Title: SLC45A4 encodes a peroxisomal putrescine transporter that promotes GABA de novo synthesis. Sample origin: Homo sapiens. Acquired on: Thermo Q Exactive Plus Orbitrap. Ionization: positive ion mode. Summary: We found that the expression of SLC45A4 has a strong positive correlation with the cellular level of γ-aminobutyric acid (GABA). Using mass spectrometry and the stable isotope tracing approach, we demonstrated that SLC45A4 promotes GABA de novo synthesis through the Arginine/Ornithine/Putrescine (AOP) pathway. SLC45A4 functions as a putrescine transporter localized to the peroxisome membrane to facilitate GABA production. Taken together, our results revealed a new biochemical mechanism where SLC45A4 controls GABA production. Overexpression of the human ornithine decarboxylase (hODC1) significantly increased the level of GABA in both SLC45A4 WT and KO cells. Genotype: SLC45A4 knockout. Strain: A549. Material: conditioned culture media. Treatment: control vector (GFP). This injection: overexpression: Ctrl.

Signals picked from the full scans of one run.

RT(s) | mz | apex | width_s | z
379 | 213.110 | 5.0e4 | 8 | -
379 | 295.956 | 4.8e4 | 1 | -
379 | 237.967 | 9.7e4 | 16 | -
379 | 464.883 | 9.1e4 | 8 | -
379 | 257.136 | 4.7e4 | 8 | -
379 | 274.170 | 4.7e4 | 6 | -
379 | 218.108 | 1.9e5 | 14 | -
379 | 198.951 | 4.9e4 | 7 | -
380 | 402.883 | 1.3e5 | 9 | -
380 | 212.936 | 1.1e5 | 9 | -
380 | 206.028 | 1.1e5 | 23 | -
380 | 241.973 | 9.4e4 | 14 | -
380 | 382.906 | 4.8e4 | 3 | -
380 | 465.266 | 3.9e4 | 3 | -
380 | 340.882 | 1.5e5 | 8 | -
380 | 526.883 | 1.4e5 | 6 | -
380 | 358.918 | 1.2e5 | 10 | -
380 | 486.865 | 9.6e4 | 7 | -
380 | 285.142 | 9.1e4 | 10 | -
380 | 290.853 | 6.7e4 | 12 | -
380 | 608.886 | 6.3e4 | 3 | -
380 | 243.084 | 4.9e4 | 6 | -
380 | 279.939 | 4.8e4 | 12 | -
381 | 129.077 | 2.0e5 | 57 | -
381 | 144.927 | 1.4e5 | 24 | -
381 | 548.865 | 8.7e4 | 8 | -
381 | 716.828 | 5.9e4 | 3 | -
381 | 380.874 | 5.1e4 | 5 | -
381 | 82.053 | 4.8e4 | 72 | -
381 | 138.055 | 3.9e4 | 3 | -
381 | 286.942 | 5.0e4 | 15 | -
381 | 147.959 | 3.8e4 | 3 | -
382 | 155.964 | 1.6e5 | 22 | -
382 | 112.112 | 9.4e4 | 43 | -
382 | 407.911 | 3.8e4 | 5 | -
382 | 129.139 | 1.4e5 | 29 | -
382 | 224.881 | 8.5e4 | 19 | -
382 | 617.887 | 8.0e4 | 10 | -
382 | 253.924 | 5.6e4 | 13 | -
382 | 187.075 | 5.0e4 | 3 | -
382 | 123.100 | 3.9e4 | 31 | -
383 | 127.123 | 8.0e4 | 43 | -
383 | 345.911 | 5.2e4 | 9 | -
383 | 319.895 | 4.9e4 | 11 | -
383 | 323.929 | 6.5e4 | 13 | -
383 | 244.910 | 5.2e4 | 19 | -
383 | 363.162 | 5.0e4 | 7 | -
383 | 319.136 | 1.0e5 | 9 | -
384 | 181.170 | 1.1e5 | 26 | -
384 | 239.947 | 7.6e4 | 15 | -
384 | 119.086 | 4.8e4 | 12 | -
385 | 591.938 | 6.7e4 | 3 | -
385 | 152.203 | 6.4e4 | 41 | -
385 | 576.910 | 3.7e4 | 7 | -
385 | 275.110 | 1.5e5 | 16 | -
385 | 265.177 | 1.4e5 | 41 | -
385 | 104.959 | 6.1e4 | 4 | -
385 | 155.154 | 3.9e4 | 16 | -
385 | 160.181 | 7.6e4 | 41 | -
386 | 134.118 | 4.7e4 | 34 | -
388 | 215.223 | 3.7e4 | 19 | -
389 | 184.889 | 1.8e5 | 33 | -
389 | 155.082 | 7.3e4 | 9 | -
389 | 203.976 | 4.6e4 | 21 | -
390 | 263.997 | 4.4e4 | 25 | -
393 | 636.416 | 4.0e4 | 12 | -
393 | 540.330 | 3.7e4 | 2 | -
394 | 401.207 | 8.4e4 | 20 | -
397 | 95.078 | 5.0e4 | 11 | -
397 | 144.102 | 1.1e5 | 38 | -
397 | 335.181 | 4.3e4 | 14 | -
398 | 419.275 | 1.5e5 | 16 | -
398 | 114.055 | 4.8e4 | 16 | -
399 | 135.048 | 6.6e4 | 8 | -
399 | 111.017 | 4.7e4 | 26 | -
399 | 173.129 | 4.0e4 | 15 | -
400 | 96.056 | 5.3e4 | 71 | -
401 | 203.934 | 8.8e4 | 62 | -
401 | 121.071 | 6.2e4 | 9 | -
401 | 591.938 | 5.8e4 | 4 | -
401 | 247.885 | 4.9e4 | 28 | -
401 | 163.907 | 4.2e4 | 26 | -
401 | 94.066 | 4.0e4 | 28 | -
401 | 574.912 | 3.9e4 | 6 | -
402 | 119.086 | 4.3e4 | 15 | -
403 | 101.071 | 1.6e5 | 33 | -
403 | 231.084 | 1.8e5 | 45 | -
404 | 540.330 | 3.9e4 | 10 | -
405 | 185.021 | 5.5e4 | 37 | -
405 | 103.132 | 5.4e4 | 72 | -
405 | 119.086 | 4.2e4 | 5 | -
405 | 201.026 | 4.0e4 | 30 | -
406 | 166.055 | 3.7e4 | 15 | -
407 | 184.046 | 8.0e4 | 39 | -
407 | 205.147 | 4.2e4 | 5 | -
407 | 150.106 | 4.0e4 | 6 | -
407 | 182.032 | 1.7e5 | 41 | -
407 | 146.092 | 1.3e5 | 14 | -
408 | 166.052 | 8.4e4 | 38 | -
408 | 157.170 | 7.9e4 | 54 | -
